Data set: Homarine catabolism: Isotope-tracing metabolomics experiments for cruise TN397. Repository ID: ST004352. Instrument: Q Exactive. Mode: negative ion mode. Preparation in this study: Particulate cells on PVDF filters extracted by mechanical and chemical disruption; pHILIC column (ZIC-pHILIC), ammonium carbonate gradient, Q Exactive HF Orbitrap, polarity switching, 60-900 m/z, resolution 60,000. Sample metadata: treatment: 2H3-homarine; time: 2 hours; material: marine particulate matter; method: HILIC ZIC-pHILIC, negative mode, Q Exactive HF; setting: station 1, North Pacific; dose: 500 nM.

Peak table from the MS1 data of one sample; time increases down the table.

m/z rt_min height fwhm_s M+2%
197.9953 8.05 1.2e5 10 -
174.9060 8.05 9.3e4 28 -
81.1044 8.05 8.0e4 10 -
218.8958 8.07 9.2e4 48 -
76.9868 8.08 2.7e5 7 -
80.9021 8.08 1.1e5 36 -
100.9845 8.08 1.1e5 66 -
158.0074 8.10 2.8e5 146 -
114.0185 8.10 1.4e5 57 -
301.6833 8.10 9.1e4 26 -
158.0463 8.10 7.8e4 15 -
80.7276 8.10 5.8e4 8 -
157.0512 8.11 4.3e5 6 -
148.0507 8.11 4.1e5 11 -
102.0549 8.11 1.9e5 104 -
76.0028 8.11 1.3e5 28 -
96.9105 8.11 1.2e5 31 -
138.0299 8.11 7.5e4 6 -
90.0086 8.13 4.5e5 4 -
159.0668 8.13 3.9e5 6 -
187.0619 8.13 1.4e5 15 -
290.0070 8.13 1.2e5 31 -
183.0670 8.13 1.1e5 17 -
78.9306 8.13 9.5e4 24 -
61.1154 8.14 3.0e5 24 -
80.9290 8.14 1.1e5 27 -
117.0188 8.14 1.0e5 7 -
72.9919 8.14 9.3e4 45 -
87.0187 8.14 6.6e4 7 -
61.9981 8.16 1.4e5 7 -
124.0430 8.16 6.7e4 8 -
214.0804 8.17 1.4e5 44 -
267.0737 8.17 1.0e5 12 -
332.8597 8.17 9.4e4 8 -
82.9597 8.17 6.0e4 8 -
61.0272 8.19 1.4e5 22 -
292.0048 8.19 1.2e5 30 -
158.8442 8.19 9.1e4 29 -
376.8664 8.19 5.7e4 8 -
96.9837 8.21 1.2e5 74 -
77.9684 8.21 7.5e4 8 -
80.9025 8.22 1.1e5 6 -
152.0457 8.22 9.4e4 18 -
216.8976 8.22 5.2e4 8 -
155.0011 8.24 1.7e5 11 -
78.9310 8.24 8.0e4 5 -
88.0028 8.25 9.7e4 98 -
163.0617 8.27 5.3e5 6 -
90.0086 8.27 3.0e5 9 -
133.0397 8.27 2.4e5 6 -
173.0825 8.27 2.0e5 11 -
162.0777 8.27 1.0e5 13 -
139.0504 8.27 8.8e4 13 -
61.0092 8.27 7.3e4 6 -
130.0400 8.28 5.3e5 6 -
171.0669 8.28 5.0e5 5 -
159.0668 8.28 4.9e5 5 -
122.0349 8.28 4.8e5 12 -
135.0666 8.28 4.4e5 4 -
175.0618 8.28 4.2e5 6 -
150.0664 8.28 3.9e5 6 -
157.0511 8.28 3.9e5 8 -
97.0396 8.28 3.9e5 13 -
124.0506 8.28 3.7e5 14 -
162.0665 8.28 3.4e5 5 -
186.0779 8.28 3.2e5 5 -
108.0556 8.28 3.1e5 5 -
172.0621 8.28 2.9e5 5 -
177.0775 8.28 2.9e5 5 -
161.0461 8.28 2.9e5 5 -
189.0776 8.28 2.8e5 5 -
149.0460 8.28 2.6e5 5 -
160.0620 8.28 2.6e5 6 -
172.9572 8.28 2.6e5 6 -
146.0714 8.28 2.6e5 5 -
134.0713 8.28 2.4e5 4 -
200.0936 8.28 2.1e5 11 -
119.0240 8.28 2.1e5 6 -
202.0728 8.28 1.9e5 6 -
190.0728 8.28 1.8e5 6 -
216.0888 8.28 1.6e5 4 -
161.0825 8.28 1.6e5 10 -
173.0461 8.28 1.6e5 8 -
184.0621 8.28 1.5e5 9 -
185.0827 8.28 1.5e5 12 -
225.0890 8.28 1.4e5 8 -
188.0931 8.28 1.3e5 6 -
94.0400 8.28 1.3e5 7 -
187.0619 8.28 1.2e5 8 -
191.0932 8.28 1.2e5 10 -
138.0299 8.28 1.1e5 10 -
98.0348 8.28 9.9e4 20 -
149.0823 8.28 9.8e4 6 -
146.0351 8.28 9.5e4 11 -
148.0621 8.28 9.4e4 7 -
140.0456 8.28 9.3e4 9 -
193.0727 8.28 8.1e4 7 -
188.0572 8.28 7.8e4 7 -
137.0458 8.28 7.8e4 9 -
156.0558 8.28 7.4e4 10 -
